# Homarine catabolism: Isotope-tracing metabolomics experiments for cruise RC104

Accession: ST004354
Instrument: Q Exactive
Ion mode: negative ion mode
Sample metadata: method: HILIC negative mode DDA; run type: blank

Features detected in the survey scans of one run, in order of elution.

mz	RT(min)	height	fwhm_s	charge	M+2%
149.0458	1.59	2.7e4	22	-	-
152.0456	1.59	2.3e4	12	-	-
69.0081	1.59	2.2e4	20	-	-
160.0506	1.59	2.1e4	19	-	-
161.0457	1.59	2.1e4	16	-	-
173.0460	1.59	2.1e4	30	-	-
94.0033	1.59	2.1e4	17	-	-
123.0187	1.59	1.8e4	44	-	-
207.0658	1.59	1.8e4	22	-	-
138.0297	1.59	1.7e4	25	-	-
116.0242	1.59	1.7e4	40	-	-
123.0664	1.59	1.7e4	8	-	-
84.0441	1.59	1.6e4	89	-	-
150.0298	1.59	1.6e4	28	-	-
125.0708	1.59	1.5e4	12	-	-
114.9337	1.59	1.5e4	61	-	-
139.0501	1.59	1.2e4	13	-	-
115.0500	1.59	1.2e4	13	-	-
61.1152	1.61	4.3e4	8	-	-
225.1124	1.61	2.6e4	21	-	-
249.0318	1.61	2.5e4	11	-	-
288.9973	1.61	2.0e4	7	-	-
129.0146	1.61	1.5e4	24	-	-
294.1789	1.61	1.5e4	65	-	-
267.1235	1.61	1.4e4	30	-	-
312.9016	1.61	1.2e4	16	-	-
165.0398	1.63	5.7e4	20	-	-
199.0969	1.63	3.2e4	22	-	-
459.1868	1.63	1.8e4	13	-	-
268.9240	1.63	1.2e4	13	-	-
173.0046	1.65	5.1e4	11	-	-
61.0361	1.65	3.9e4	12	-	-
95.9844	1.65	1.5e4	60	-	-
226.1804	1.65	1.3e4	16	-	-
271.0855	1.69	5.4e4	11	-	-
61.0168	1.69	5.3e4	16	-	-
185.0047	1.69	2.1e4	9	-	-
236.1243	1.69	2.0e4	25	-	-
403.1606	1.69	1.8e4	9	-	-
245.0663	1.69	1.7e4	18	-	-
